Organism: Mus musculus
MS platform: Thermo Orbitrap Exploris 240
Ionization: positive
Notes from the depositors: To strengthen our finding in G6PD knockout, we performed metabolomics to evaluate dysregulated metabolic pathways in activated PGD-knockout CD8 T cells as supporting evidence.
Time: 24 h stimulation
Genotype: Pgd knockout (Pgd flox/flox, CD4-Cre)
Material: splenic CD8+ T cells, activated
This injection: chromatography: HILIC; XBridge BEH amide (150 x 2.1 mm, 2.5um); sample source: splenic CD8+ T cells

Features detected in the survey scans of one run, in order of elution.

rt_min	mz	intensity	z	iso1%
16.91	189.134	1.1e5	-	-
16.94	220.925	6.8e4	-	-
16.96	133.087	3.0e5	-	-
16.96	122.071	2.8e5	-	-
16.99	195.117	4.3e4	-	-
16.99	234.170	4.1e4	-	-
17.01	186.160	1.2e5	1	12
17.01	144.048	1.1e5	-	-
17.01	304.175	4.9e4	-	-
17.01	373.055	3.5e4	-	-
17.03	175.123	5.6e5	-	-
17.03	175.112	4.3e5	-	-
17.03	168.123	1.3e5	-	-
17.03	175.111	1.3e5	-	-
17.03	295.078	1.3e5	-	-
17.03	317.060	1.2e5	-	-
17.03	175.127	1.0e5	-	-
17.03	177.112	9.9e4	-	-
17.03	175.110	7.9e4	-	-
17.03	213.075	5.8e4	-	-
17.03	160.045	5.5e4	-	-
17.03	393.194	4.8e4	-	-
17.03	123.055	3.9e4	-	-
17.03	238.147	3.8e4	-	-
17.03	133.105	3.8e4	-	-
17.05	158.092	6.8e5	1	5
17.05	240.180	5.4e5	1	10
17.05	219.109	3.4e5	1	9
17.05	349.230	3.1e5	1	11
17.05	284.207	2.7e5	1	12
17.05	219.083	1.8e5	-	-
17.05	227.660	1.5e5	-	-
17.05	196.154	1.5e5	-	-
17.05	179.090	1.2e5	-	-
17.05	371.212	1.2e5	1	16
17.05	178.086	7.1e4	-	-
17.05	328.233	6.3e4	-	-
17.05	202.180	5.9e4	-	-
17.05	184.181	5.8e4	-	-
17.05	389.257	5.0e4	-	-
17.05	304.248	4.7e4	-	-
17.05	166.086	4.0e4	-	-
17.05	191.164	3.8e4	-	-
17.05	183.062	3.5e4	-	-
17.07	157.108	2.8e5	1	8
17.07	177.123	2.2e5	1	7
17.07	130.086	2.0e5	-	-
17.07	193.143	4.1e4	-	-
17.07	476.306	3.5e4	-	-
17.09	130.097	3.9e5	1	5
17.09	169.095	1.9e5	-	-
17.09	212.149	1.7e5	-	-
17.09	345.231	1.0e5	-	-
17.13	175.114	4.6e5	-	-
17.13	432.280	7.5e4	1	22
17.13	207.159	4.6e4	-	-
17.15	191.077	1.7e5	-	-
17.15	174.160	9.4e4	-	-
17.15	289.054	7.8e4	-	-
17.15	343.206	3.9e4	-	-
17.15	188.176	3.5e4	-	-
17.15	231.069	3.5e4	-	-
17.15	190.143	3.4e4	-	-
17.18	169.095	6.7e5	1	6
17.18	129.102	9.4e4	-	-
17.18	227.658	9.0e4	-	-
17.18	191.102	5.9e4	-	-
17.18	315.200	3.9e4	-	-
17.20	133.097	3.9e5	-	-
17.20	287.222	5.2e4	-	-
17.20	293.218	4.4e4	-	-
17.22	188.140	4.2e4	-	-
17.29	202.078	5.7e5	-	-
17.29	212.128	3.8e4	-	-
17.31	301.205	1.7e5	-	-
17.34	344.228	6.4e5	-	-
17.34	135.102	2.0e5	-	-
17.34	195.129	4.0e4	-	-
17.38	195.116	3.9e4	-	-
17.43	237.196	5.8e4	-	-
17.43	288.253	4.7e4	-	-
17.45	388.254	2.2e5	-	-
17.48	272.113	3.6e4	-	-
17.53	233.915	2.1e5	1	8
17.53	121.966	1.5e5	-	-
17.53	123.964	7.3e4	-	-
17.55	189.135	5.7e5	1	8
17.55	300.645	4.8e4	-	-
17.60	144.982	6.2e5	1	3
17.60	139.123	2.6e5	-	-
17.60	157.133	2.3e5	1	8
17.60	235.913	1.9e5	1	6
17.60	178.086	6.4e4	-	-
17.60	149.013	4.7e4	-	-
17.60	436.342	4.0e4	-	-
17.62	506.278	4.3e4	-	-
17.65	202.078	5.5e5	-	-
17.67	237.911	4.3e4	-	-
17.67	252.939	4.0e4	-	-
17.67	219.899	4.0e4	-	-
